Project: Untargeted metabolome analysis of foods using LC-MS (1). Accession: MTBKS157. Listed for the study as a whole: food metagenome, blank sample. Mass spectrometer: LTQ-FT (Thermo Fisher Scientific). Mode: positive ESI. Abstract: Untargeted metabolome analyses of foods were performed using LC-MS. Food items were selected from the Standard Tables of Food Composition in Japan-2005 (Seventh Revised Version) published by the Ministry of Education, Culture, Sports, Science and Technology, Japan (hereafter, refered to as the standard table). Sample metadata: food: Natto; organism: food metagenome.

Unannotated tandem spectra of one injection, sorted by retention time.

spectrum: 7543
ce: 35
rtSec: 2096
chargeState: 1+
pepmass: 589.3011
mz: [318.1654, 389.2785, 571.3375, 440.2498, 570.3635, 422.2563, 553.3327, 457.2373, 515.7661, 412.1346, 458.3123, 169.0590, 552.2495, 221.0646, 441.1684, 423.2803, 323.0414, 576.7344]
intensity: [100, 29, 24, 21, 14, 8, 7, 5, 4, 3, 3, 3, 3, 2, 2, 2, 2, 2]

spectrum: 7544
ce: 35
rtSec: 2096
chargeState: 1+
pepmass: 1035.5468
mz: [851.4684, 1017.5408, 752.4319, 639.4742, 880.5122, 1018.5925, 696.4565, 568.4010, 767.4119, 455.3378, 724.5584, 734.4408, 863.5604, 540.3951, 611.4019, 625.5182, 989.5278, 833.4073, 397.3376, 852.5630, 356.3307, 526.3786]
intensity: [100, 70, 56, 53, 48, 33, 26, 18, 17, 16, 15, 12, 9, 9, 8, 8, 7, 7, 7, 7, 6, 6]

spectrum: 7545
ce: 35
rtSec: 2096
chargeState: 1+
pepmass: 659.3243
mz: [524.1463, 641.2812, 623.3173, 542.2892, 314.3024, 496.1888, 506.1730, 415.3733, 397.3564, 649.5630, 425.0690, 601.8782, 478.2158, 528.2534, 197.1128, 527.2896, 375.3565, 605.1929]
intensity: [100, 84, 43, 37, 30, 25, 8, 5, 4, 3, 3, 3, 3, 2, 2, 2, 2, 2]

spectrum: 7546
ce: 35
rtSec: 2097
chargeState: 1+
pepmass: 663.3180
mz: [645.3779, 530.2612, 512.3434, 644.4894, 429.2139, 463.3467, 445.3201, 462.3668, 313.9256, 350.1144, 420.3015, 627.2587, 417.1872, 532.2676, 514.2675, 572.8984, 531.4376, 502.2184, 435.2256, 332.1349, 330.2764, 494.2869]
intensity: [100, 70, 18, 15, 14, 14, 14, 6, 5, 5, 5, 5, 4, 4, 4, 4, 4, 4, 4, 4, 3, 3]

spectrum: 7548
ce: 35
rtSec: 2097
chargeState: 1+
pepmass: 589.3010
mz: [318.2363, 389.2583, 571.3779, 440.1636, 570.3087, 553.3172, 422.2202, 457.2870, 576.4120, 412.3611, 441.3360, 169.0444, 552.4660, 221.1474]
intensity: [100, 33, 26, 24, 12, 7, 6, 4, 3, 3, 3, 3, 2, 2]

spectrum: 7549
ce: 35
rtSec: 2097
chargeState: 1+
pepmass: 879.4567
mz: [536.3577, 861.3934, 762.4055, 843.5057, 518.4304, 342.2379, 675.4778, 324.3014, 635.5181, 419.3165]
intensity: [100, 25, 14, 8, 5, 4, 4, 3, 3, 2]

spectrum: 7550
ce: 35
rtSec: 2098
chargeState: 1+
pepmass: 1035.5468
mz: [851.4706, 1017.5754, 752.3916, 639.3639, 880.5129, 1018.6199, 696.4773, 767.4672, 568.2728, 455.3259, 724.4149, 397.3287, 989.6501, 611.4535, 540.2969, 734.4938, 862.5571, 356.1480, 852.6523, 496.2458, 750.2891, 863.5569]
intensity: [100, 84, 75, 73, 57, 29, 28, 20, 19, 17, 13, 11, 11, 11, 10, 9, 8, 8, 8, 8, 8, 7]

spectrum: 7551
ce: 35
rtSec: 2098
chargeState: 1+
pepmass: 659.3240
mz: [641.2924, 524.2685, 542.2690, 623.3464, 314.3130, 496.2561, 506.3141, 415.3649, 397.3713, 649.6844, 622.7458, 425.1884, 478.1096, 527.4708, 197.0497, 642.3405, 375.2545, 528.2852]
intensity: [100, 99, 46, 44, 32, 27, 9, 7, 5, 5, 4, 3, 3, 3, 3, 3, 2, 2]

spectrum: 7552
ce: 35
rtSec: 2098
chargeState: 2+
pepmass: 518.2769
mz: [426.4816, 851.4648, 427.3300, 852.5175, 639.3495]
intensity: [100, 9, 6, 4, 3]

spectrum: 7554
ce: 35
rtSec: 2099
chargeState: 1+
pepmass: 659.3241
mz: [641.2874, 524.1530, 623.3919, 542.2020, 314.2203, 496.1603, 506.2397, 415.2859, 425.1527, 397.2739, 196.9744, 375.2269, 593.7791, 649.8798, 477.9208]
intensity: [100, 96, 49, 41, 37, 26, 8, 6, 5, 4, 3, 3, 2, 2, 2]

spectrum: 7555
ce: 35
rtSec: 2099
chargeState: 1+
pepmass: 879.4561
mz: [536.3708, 861.4335, 762.3442, 843.4776, 342.1389, 518.3976, 635.3370, 675.4835, 419.3272, 324.2257]
intensity: [100, 27, 11, 8, 5, 4, 4, 3, 3, 2]

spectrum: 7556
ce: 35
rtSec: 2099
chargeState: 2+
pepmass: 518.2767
mz: [426.5058, 851.5339, 427.3915, 852.5353, 639.3495]
intensity: [100, 8, 5, 5, 3]

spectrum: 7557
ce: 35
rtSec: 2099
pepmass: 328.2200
mz: [213.1678, 215.1571, 318.7513, 211.1346, 310.0593, 321.7596, 299.9964, 286.3165, 234.2031, 316.1627, 241.0930, 235.0047, 319.3692, 310.9577, 320.3777, 143.0683, 277.1955, 282.0952, 185.1595, 301.0176, 147.1288, 187.0853]
intensity: [100, 49, 37, 28, 21, 17, 11, 11, 9, 7, 6, 6, 6, 6, 5, 5, 5, 4, 4, 3, 3, 3]

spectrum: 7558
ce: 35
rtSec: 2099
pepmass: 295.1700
mz: [136.0475, 278.1204, 166.0092, 249.1432, 277.1116, 120.0473, 250.1609, 132.0348, 170.9590]
intensity: [100, 88, 50, 23, 20, 7, 4, 2, 2]

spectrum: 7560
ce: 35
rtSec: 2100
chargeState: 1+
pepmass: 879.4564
mz: [536.3583, 861.5469, 762.4689, 843.4758, 518.4598, 675.3149, 324.3500, 832.7505, 342.2368, 635.2932, 419.3813]
intensity: [100, 24, 12, 12, 5, 5, 4, 3, 3, 3, 2]

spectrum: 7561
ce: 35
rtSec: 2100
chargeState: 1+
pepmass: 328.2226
mz: [213.1080, 215.1326, 211.0083, 115.9098, 321.9024, 229.2198, 199.2433, 211.8527, 277.7200, 185.2351, 241.2460, 318.8494, 110.1482, 282.2755, 311.1144, 293.0051, 310.0978, 283.1735, 268.0753, 247.2190, 226.1931, 180.0134]
intensity: [100, 53, 47, 46, 17, 14, 9, 9, 8, 8, 7, 6, 6, 6, 5, 4, 4, 3, 3, 3, 3, 3]

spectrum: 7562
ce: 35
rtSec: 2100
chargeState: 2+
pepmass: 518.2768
mz: [426.4976, 851.5076, 427.3582, 852.5107, 639.3299]
intensity: [100, 10, 4, 4, 3]

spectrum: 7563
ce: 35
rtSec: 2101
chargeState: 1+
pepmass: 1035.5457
mz: [851.4547, 852.5049, 639.3600, 752.4203, 1018.5601, 880.5084, 1017.5771, 753.4133, 881.5859, 640.4160, 696.3391, 1019.6279, 568.2836, 455.3983, 697.4437, 863.4885, 767.3942, 724.5736, 540.3781, 862.5511, 990.6245, 734.4620]
intensity: [100, 78, 77, 75, 73, 61, 61, 43, 37, 32, 31, 24, 20, 17, 15, 14, 14, 13, 12, 12, 11, 11]

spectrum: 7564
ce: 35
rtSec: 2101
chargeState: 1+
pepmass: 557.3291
mz: [541.4066, 347.1715, 274.1388, 442.2291, 275.1891, 230.0780, 424.2097, 540.4898, 542.2211, 524.3881, 428.3062, 361.2137, 213.0397, 246.2084, 314.2135, 441.2579, 483.0594, 523.3920, 329.2323, 549.6255, 460.4341, 228.2086]
intensity: [100, 78, 55, 48, 46, 27, 24, 22, 15, 15, 14, 13, 12, 11, 10, 8, 8, 8, 8, 7, 7, 7]

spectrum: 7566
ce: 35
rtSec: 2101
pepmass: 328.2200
mz: [213.0680, 115.9192, 211.0385, 215.2525, 185.1364, 319.0023, 307.2961, 309.9946, 317.0128, 296.7121, 200.1301, 305.2970, 312.8769, 270.8604, 300.1296, 198.9436, 311.0776, 270.1226, 292.3397, 294.2338, 258.9006]
intensity: [100, 37, 26, 22, 18, 12, 7, 6, 6, 4, 4, 4, 4, 4, 3, 3, 3, 3, 2, 2, 2]

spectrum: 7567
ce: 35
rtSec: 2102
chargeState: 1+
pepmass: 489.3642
mz: [471.2954, 479.8174, 480.5126, 472.2961, 453.3652, 444.1845, 358.1472, 454.3646, 247.1092, 372.2525, 357.2313, 400.2370, 477.8812, 342.0128, 244.9654, 399.0731, 356.3135, 246.1794, 374.1031, 242.9525, 201.2189, 465.9975]
intensity: [100, 67, 44, 40, 37, 32, 28, 25, 24, 24, 21, 19, 18, 18, 17, 16, 13, 11, 11, 10, 9, 9]

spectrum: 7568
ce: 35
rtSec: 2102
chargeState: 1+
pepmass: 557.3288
mz: [541.3394, 347.2065, 442.2205, 274.1419, 275.1601, 230.1458, 424.2363, 361.2106, 524.4286, 540.2423, 542.2849, 314.1948, 428.3244, 212.9906, 246.2504, 443.2381, 441.4814, 523.5508, 228.0361, 549.5407, 229.1175, 329.1222]
intensity: [100, 86, 44, 41, 32, 31, 28, 16, 15, 15, 13, 13, 12, 12, 12, 10, 9, 9, 8, 7, 7, 7]

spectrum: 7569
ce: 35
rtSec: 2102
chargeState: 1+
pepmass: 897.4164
mz: [760.2801, 879.4435, 584.2332, 631.3344, 778.2867, 697.3484, 566.3020, 742.4302, 465.2748, 661.3121, 649.2817, 861.3302, 647.5009, 532.1708, 613.3188, 564.3992, 486.4013, 643.2114, 518.2553, 750.3702, 603.3556, 468.0942]
intensity: [100, 88, 41, 35, 28, 21, 15, 14, 10, 10, 9, 9, 6, 6, 6, 6, 4, 4, 4, 3, 3, 3]

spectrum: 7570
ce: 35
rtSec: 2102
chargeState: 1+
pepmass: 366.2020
mz: [261.0275, 348.1955, 185.0433, 233.2241, 182.1010, 357.1492]
intensity: [100, 48, 9, 6, 4, 3]

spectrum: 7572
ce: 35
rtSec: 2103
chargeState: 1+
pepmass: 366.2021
mz: [261.0214, 348.2032, 184.9597, 356.9665, 233.1865, 182.0272, 156.9404]
intensity: [100, 43, 12, 9, 5, 3, 2]

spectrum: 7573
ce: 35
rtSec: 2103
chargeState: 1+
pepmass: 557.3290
mz: [541.3521, 347.1739, 442.2014, 230.0944, 274.1035, 424.2668, 275.2188, 540.4578, 542.3029, 361.2645, 524.3021, 523.1441, 314.2026, 428.2897, 246.2227, 213.1695, 329.1606, 460.3875, 549.6940, 483.3599, 513.4621, 228.1793]
intensity: [100, 99, 53, 33, 32, 29, 28, 20, 19, 18, 18, 15, 13, 13, 13, 11, 10, 7, 7, 6, 6, 6]

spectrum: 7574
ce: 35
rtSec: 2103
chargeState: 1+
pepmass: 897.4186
mz: [760.3053, 879.4134, 631.2902, 584.1925, 697.4031, 778.3928, 742.3437, 566.2845, 649.2684, 661.2569, 465.2877, 861.5109, 532.1942, 486.3708, 548.1709, 750.4898, 647.3129, 613.1331, 732.3702, 564.2626, 518.3755, 557.3690]
intensity: [100, 90, 54, 46, 35, 32, 18, 15, 14, 13, 13, 12, 11, 8, 7, 6, 6, 6, 6, 5, 5, 5]

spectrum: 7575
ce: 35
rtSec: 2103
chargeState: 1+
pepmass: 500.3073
mz: [217.1453, 316.2260, 482.3070, 490.8087, 407.2295, 407.9836, 400.8474, 492.4297, 485.6736, 398.3550, 185.1152, 477.8443, 381.2232, 199.0601, 239.1340, 256.2544]
intensity: [100, 17, 15, 9, 6, 5, 4, 3, 3, 3, 3, 3, 2, 2, 2, 2]

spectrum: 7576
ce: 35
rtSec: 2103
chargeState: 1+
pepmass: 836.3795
mz: [545.2822, 818.3056, 819.3910, 488.2815, 801.4510, 608.1492, 590.2072, 527.1898, 551.3237, 464.2356, 800.4818, 591.2973, 704.3731, 783.3511, 563.2748, 573.3359, 410.1568, 516.2230, 509.2357, 534.2497, 784.3020, 533.2161]
intensity: [100, 85, 20, 20, 19, 16, 13, 13, 12, 9, 9, 8, 8, 7, 7, 7, 6, 6, 6, 6, 5, 4]

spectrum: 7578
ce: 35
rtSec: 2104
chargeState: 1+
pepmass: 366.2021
mz: [261.0939, 348.2236, 185.0096, 233.1161, 357.0254, 237.1545]
intensity: [100, 44, 7, 5, 4, 2]
